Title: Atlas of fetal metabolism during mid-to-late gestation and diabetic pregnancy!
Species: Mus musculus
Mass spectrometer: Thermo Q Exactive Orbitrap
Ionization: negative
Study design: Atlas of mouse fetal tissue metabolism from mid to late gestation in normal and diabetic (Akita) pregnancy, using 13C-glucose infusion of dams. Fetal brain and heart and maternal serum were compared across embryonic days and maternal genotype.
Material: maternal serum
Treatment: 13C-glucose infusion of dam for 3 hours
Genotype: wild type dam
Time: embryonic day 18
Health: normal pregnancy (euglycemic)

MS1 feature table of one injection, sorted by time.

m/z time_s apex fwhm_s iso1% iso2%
86.023 206 1.8e4 42 - -
134.971 206 1.6e4 45 - -
270.142 206 1.6e4 32 - -
265.147 206 1.5e4 39 - -
479.122 206 1.5e4 36 - -
136.039 206 1.1e4 19 - -
233.983 209 1.4e5 23 - -
423.089 209 1.4e5 23 17 -
207.086 209 1.2e5 42 13 -
385.966 209 9.8e4 19 - -
446.992 209 9.5e4 16 - -
262.046 209 8.4e4 48 - -
273.976 209 4.1e4 19 - -
213.000 209 4.0e4 16 - -
463.942 209 2.5e4 13 - -
249.957 209 2.4e4 16 - -
132.043 209 2.4e4 20 - -
257.077 209 2.1e4 45 - -
87.016 209 1.7e4 26 - -
259.920 209 1.5e4 39 - -
90.017 212 3.7e5 35 - -
182.956 212 8.4e4 86 - -
336.897 212 4.5e4 86 - -
111.007 212 2.5e4 48 - -
507.949 212 2.4e4 13 - -
299.089 212 2.3e4 54 - -
394.993 212 2.3e4 39 - -
105.934 212 2.1e4 77 - -
194.904 212 2.1e4 89 - -
439.039 212 2.1e4 13 - -
211.959 212 1.2e4 16 - -
73.028 216 3.5e5 39 - -
165.054 216 2.5e5 39 - -
182.954 216 9.4e4 148 - -
177.039 216 9.1e4 39 - -
153.018 216 7.3e4 29 - -
248.113 216 6.2e4 45 - -
171.076 216 5.7e4 64 - -
184.952 216 3.0e4 111 - -
171.040 216 2.5e4 58 - -
256.093 216 2.5e4 39 - -
257.923 216 2.2e4 71 - -
184.953 216 2.2e4 35 - -
358.879 216 1.6e4 45 - -
221.029 219 1.5e5 42 9 -
402.012 219 1.3e5 19 - -
407.013 219 8.5e4 19 - -
122.023 219 4.3e4 51 - -
208.974 219 2.8e4 42 - -
121.064 219 2.7e4 35 - -
195.032 219 2.7e4 42 - -
219.105 219 2.4e4 61 - -
432.116 219 2.2e4 35 - -
164.001 222 1.4e5 36 - -
119.049 222 6.3e4 39 - -
411.040 222 3.3e4 22 - -
182.996 222 3.2e4 44 - -
254.133 222 3.1e4 48 - -
675.291 222 2.3e4 16 - -
197.956 222 2.2e4 74 - -
221.004 222 1.9e4 16 - -
410.040 222 1.5e4 51 - -
250.977 222 1.4e4 13 - -
189.002 225 5.2e5 32 9 -
117.018 225 4.9e5 36 7 -
174.054 225 3.1e5 32 - -
145.049 225 2.8e5 42 16 -
356.028 225 1.7e5 26 13 -
379.014 225 1.5e5 22 22 -
161.007 225 1.5e5 29 - -
110.974 225 1.1e5 29 - -
198.953 225 9.2e4 120 - -
258.920 225 8.3e4 99 - -
276.930 225 6.6e4 80 - -
210.985 225 4.2e4 26 - -
130.065 225 3.2e4 32 - -
370.953 225 2.6e4 16 - -
256.154 225 2.2e4 16 - -
214.987 225 1.5e4 16 - -
133.059 225 1.4e4 19 - -
130.049 229 5.2e5 51 8 -
202.071 229 4.7e4 51 - -
400.090 229 2.6e4 26 - -
377.104 229 2.2e4 32 - -
135.028 229 2.1e4 39 - -
394.091 229 2.1e4 19 - -
271.057 229 2.1e4 42 - -
152.070 229 2.0e4 98 - -
112.039 229 2.0e4 74 - -
225.086 229 1.8e4 58 - -
417.959 229 1.7e4 19 - -
289.139 229 1.7e4 13 - -
94.982 229 1.5e4 48 - -
88.002 229 1.2e4 19 - -
103.010 232 3.0e5 32 - -
218.102 232 2.4e5 67 - -
339.981 232 1.1e5 32 - -
332.143 232 9.3e4 44 - -
353.032 232 6.0e4 54 - -
103.048 232 5.1e4 35 - -
222.990 232 4.4e4 26 - -
190.016 232 3.6e4 44 - -
373.052 232 3.4e4 19 - -
354.991 232 2.9e4 32 - -
182.980 232 2.5e4 22 - -
144.028 232 2.4e4 35 - -
362.968 232 2.2e4 22 - -
261.148 232 2.2e4 70 - -
197.057 232 2.1e4 29 - -
94.954 232 2.0e4 45 - -
166.045 232 1.8e4 51 - -
193.106 232 1.5e4 64 - -
103.028 235 3.1e5 22 - -
100.002 235 2.9e5 32 - -
103.042 235 2.3e5 38 - -
103.065 235 2.3e5 16 - -
72.992 235 2.2e5 32 - -
185.012 235 2.0e5 51 18 -
147.065 235 1.4e5 51 - -
103.031 235 1.0e5 13 - -
103.025 235 1.0e5 38 - -
103.046 235 9.2e4 19 - -
115.002 235 8.3e4 92 - -
103.044 235 7.8e4 38 - -
215.072 235 6.6e4 19 - -
164.056 235 6.1e4 32 - -
179.010 235 5.1e4 38 - -
173.044 235 4.7e4 145 - -
120.011 235 3.9e4 26 - -
182.947 235 3.0e4 32 - -
147.056 235 2.7e4 45 - -
180.065 235 1.9e4 83 - -
299.964 235 1.7e4 13 - -
181.026 238 2.8e5 54 - -
190.070 238 1.2e5 44 - -
182.990 238 1.1e5 39 - -
216.086 238 7.8e4 51 - -
182.899 238 6.6e4 48 - -
235.071 238 4.5e4 25 - -
203.031 238 4.4e4 28 - -
164.062 238 4.3e4 16 - -
196.027 241 4.9e5 35 8 -
103.050 241 4.2e5 26 5 32
298.105 241 3.5e5 48 10 -
326.123 241 1.7e5 44 30 -
88.999 241 1.2e5 19 - -
103.052 241 1.0e5 19 - -
164.093 241 9.0e4 19 - -
139.050 241 8.8e4 41 - -
103.033 241 6.0e4 26 - -
103.030 241 5.9e4 16 - -
355.014 241 5.8e4 31 - -
392.136 241 4.2e4 31 - -
218.995 241 3.6e4 19 - -
113.053 241 3.5e4 29 - -
185.026 241 3.4e4 210 - -
166.040 241 3.3e4 41 - -
353.113 241 3.2e4 19 - -
357.006 241 3.2e4 28 - -
183.041 245 4.0e5 48 - -
103.066 245 3.2e5 22 - -
338.035 245 1.6e5 38 - -
371.032 245 1.5e5 57 20 -
103.034 245 7.7e4 38 - -
180.032 245 5.9e4 60 - -
351.131 245 5.2e4 22 - -
296.099 245 4.8e4 41 - -
215.127 245 4.7e4 61 - -
410.085 245 4.7e4 19 - -
150.021 245 4.6e4 38 - -
248.053 245 3.7e4 22 - -
288.045 245 3.2e4 19 - -
375.158 245 2.8e4 25 - -
165.992 245 2.4e4 22 - -
130.930 245 2.2e4 71 - -
334.025 245 2.0e4 16 - -
92.056 248 3.1e5 35 - -
292.139 248 2.3e5 44 31 18
200.060 248 2.1e5 28 12 61
92.044 248 1.6e5 25 - -
82.952 248 1.6e5 22 - -
147.043 248 1.2e5 28 - -
342.091 248 9.9e4 44 - -
164.048 248 8.2e4 22 - -
245.138 248 7.4e4 57 - -
103.053 248 7.3e4 25 - -
279.067 248 6.3e4 22 - -
84.950 248 6.2e4 19 - -
412.101 248 6.1e4 22 - -
329.038 248 6.1e4 19 - -
163.038 248 4.9e4 38 - -
164.014 248 4.5e4 28 - -
427.134 248 4.1e4 22 - -
225.112 248 3.3e4 70 - -
148.060 248 3.3e4 35 - -
327.022 248 3.1e4 16 - -
181.022 248 2.7e4 25 - -
103.027 251 3.7e5 48 - -
92.042 251 3.5e5 19 - -
239.039 251 1.4e5 35 - -
182.935 251 1.2e5 35 - -
224.021 251 1.1e5 34 - -
410.155 251 8.9e4 28 - -
408.139 251 5.1e4 25 - -
203.070 251 4.8e4 22 - -
295.149 251 4.0e4 35 - -
341.087 251 3.7e4 73 - -
425.118 251 2.8e4 16 - -
164.095 251 2.8e4 25 - -
350.108 251 2.0e4 22 - -
92.042 254 3.7e5 38 - -
189.054 254 3.3e5 28 14 60
92.057 254 3.0e5 12 - -
103.050 254 2.3e5 32 - -
193.061 254 2.2e5 28 - -
298.159 254 1.5e5 41 - -
115.019 254 1.0e5 28 - -
339.081 254 8.3e4 44 - -
239.091 254 5.0e4 54 - -
79.955 254 4.8e4 84 - -
411.088 254 3.2e4 44 - -
184.045 254 2.8e4 31 - -
199.027 254 2.6e4 25 - -
199.036 257 2.2e5 38 - -
337.074 257 1.2e5 44 - -
90.029 257 1.1e5 34 - -
232.086 257 6.4e4 25 - -
160.039 257 4.6e4 28 - -
74.023 257 3.8e4 32 - -
343.094 257 3.4e4 22 - -
167.052 257 2.9e4 166 - -
167.033 257 2.8e4 25 - -
191.069 257 2.8e4 16 - -
187.013 257 2.7e4 15 - -
137.026 257 2.5e4 182 - -
89.011 260 4.6e5 12 13 23
92.043 260 4.1e5 22 - -
92.009 260 4.0e5 22 - -
89.028 260 3.9e5 19 14 15
89.017 260 3.7e5 16 13 -
233.082 260 2.7e5 25 19 65
263.022 260 2.1e5 25 - -
71.012 260 1.5e5 35 - -
92.039 260 1.2e5 31 - -
103.043 260 1.2e5 51 - -
236.084 260 1.1e5 31 - -
338.077 260 8.4e4 38 - -
174.039 260 7.6e4 38 - -
110.034 260 5.9e4 41 - -
273.984 260 5.8e4 31 - -
243.061 260 5.2e4 35 - -
317.016 260 4.9e4 25 - -
328.044 260 4.7e4 38 - -
340.084 260 4.4e4 44 - -
167.064 260 4.4e4 44 - -
366.962 260 4.2e4 28 - -
213.112 260 3.9e4 44 - -
238.042 260 3.7e4 28 - -
185.055 260 3.6e4 54 - -
225.087 260 3.4e4 34 - -
184.893 260 3.3e4 155 - -
267.059 260 3.2e4 25 - -
177.075 260 2.5e4 96 - -
149.054 260 2.3e4 19 - -
288.985 263 4.4e5 31 11 10
89.027 263 2.9e5 28 - -
170.995 263 2.5e5 160 - -
336.071 263 2.4e5 51 - -
270.974 263 2.1e5 31 - -
221.011 263 1.3e5 38 - -
358.149 263 1.3e5 22 - -
291.995 263 1.2e5 28 - -
287.988 263 1.2e5 31 - -
130.080 263 9.2e4 16 - -
140.070 263 8.2e4 97 - -
92.037 263 8.2e4 25 - -
192.066 263 8.1e4 28 - -
188.059 263 8.0e4 28 - -
238.091 263 7.5e4 25 - -
236.092 263 7.3e4 28 - -
241.101 263 6.0e4 35 - -
154.946 263 6.0e4 25 - -
269.978 263 6.0e4 25 - -
376.171 263 5.8e4 19 - -
164.034 263 5.7e4 35 - -
187.023 263 5.3e4 25 - -
281.053 263 5.2e4 28 - -
190.059 263 5.0e4 16 - -
130.075 263 4.6e4 38 - -
240.098 263 3.2e4 35 - -
224.081 263 2.7e4 239 - -
182.946 263 2.6e4 26 - -
253.085 263 2.5e4 155 - -
260.128 263 2.2e4 76 - -
250.038 266 3.0e5 31 - -
226.082 266 2.2e5 25 9 -
291.088 266 1.9e5 19 19 -
89.011 266 1.7e5 35 - -
387.075 266 1.4e5 19 - -
237.088 266 8.4e4 35 - -
142.086 266 6.8e4 35 - -
174.075 266 6.6e4 31 - -
192.997 266 6.4e4 34 - -
294.098 266 6.3e4 16 - -
117.037 266 5.6e4 22 - -
223.038 266 4.9e4 22 - -
192.032 266 4.7e4 31 - -
290.092 266 4.6e4 16 - -
89.041 266 4.0e4 22 - -
130.094 266 3.7e4 35 - -
211.007 266 3.7e4 38 - -
96.007 266 3.6e4 267 - -
409.112 266 3.3e4 28 - -
173.956 266 3.3e4 51 - -
244.118 266 3.2e4 63 - -
144.044 266 3.2e4 19 - -
310.128 266 3.2e4 57 - -
95.003 266 3.0e4 138 - -
188.055 266 2.9e4 73 - -
166.030 266 2.8e4 150 - -
133.030 266 2.8e4 34 - -
110.023 266 2.6e4 161 - -
172.956 270 3.4e5 28 - -
207.076 270 2.5e5 19 - -
155.044 270 1.8e5 25 - -
130.069 270 1.8e5 25 - -
304.051 270 1.4e5 19 - -
168.048 270 1.3e5 296 - -
219.076 270 1.1e5 22 - -
74.023 270 8.1e4 47 - -
181.016 270 7.5e4 19 - -
78.994 270 7.3e4 25 - -
184.060 270 7.1e4 94 - -
343.062 270 7.0e4 19 - -
162.021 270 6.7e4 25 - -
375.021 270 5.2e4 26 - -
242.102 270 4.8e4 47 - -
215.052 270 4.7e4 25 - -
230.113 270 4.5e4 26 - -
193.041 270 4.4e4 22 - -
175.017 270 3.9e4 22 - -
193.078 270 3.8e4 13 - -
165.031 270 3.5e4 38 - -
194.044 270 3.3e4 25 - -
220.081 270 3.0e4 19 - -
235.038 270 2.9e4 13 - -
145.012 270 2.8e4 35 - -
166.029 270 2.8e4 149 - -
337.130 270 2.4e4 13 - -
243.086 270 2.3e4 47 - -
324.165 273 3.2e5 22 19 -
196.071 273 3.0e5 29 9 -
160.096 273 2.2e5 35 - -
130.102 273 2.1e5 29 - -
243.122 273 2.1e5 31 14 -
130.125 273 1.7e5 32 - -
147.028 273 1.5e5 29 - -
130.091 273 1.3e5 32 - -
159.028 273 9.9e4 26 - -
270.101 273 9.4e4 29 - -
130.090 273 8.8e4 38 - -
253.037 273 8.1e4 19 - -
118.049 273 7.8e4 28 - -
229.047 273 6.7e4 19 - -
131.083 273 6.6e4 41 - -
217.051 273 6.1e4 22 - -
170.078 273 5.9e4 28 - -
293.175 273 5.7e4 157 - -
347.110 273 5.5e4 28 - -
226.074 273 4.9e4 16 - -
363.176 273 4.9e4 22 - -
253.091 273 4.3e4 22 - -
148.006 273 3.9e4 28 - -
166.060 273 3.1e4 53 - -
182.979 273 2.9e4 19 - -
286.090 273 2.8e4 29 - -
271.048 273 2.7e4 16 - -
220.145 273 2.5e4 144 - -
113.034 273 2.5e4 32 - -
166.110 273 2.2e4 38 - -
197.021 276 2.7e5 22 - -
202.107 276 2.4e5 38 - -
161.044 276 1.8e5 38 - -
348.090 276 8.9e4 25 - -
301.999 276 8.1e4 13 - -
322.113 276 6.3e4 13 - -
184.966 276 4.8e4 53 - -
151.005 276 4.8e4 19 - -
169.016 276 4.5e4 13 - -
220.118 276 4.3e4 32 - -
291.039 276 4.0e4 25 - -
142.994 276 3.9e4 25 - -
236.058 276 3.4e4 29 - -
226.107 276 3.2e4 145 - -
184.096 276 3.1e4 31 - -
154.060 276 2.5e4 28 - -
158.117 279 1.8e5 35 9 -
149.044 279 1.8e5 22 - -
130.045 279 1.0e5 28 - -
200.103 279 5.3e4 28 - -
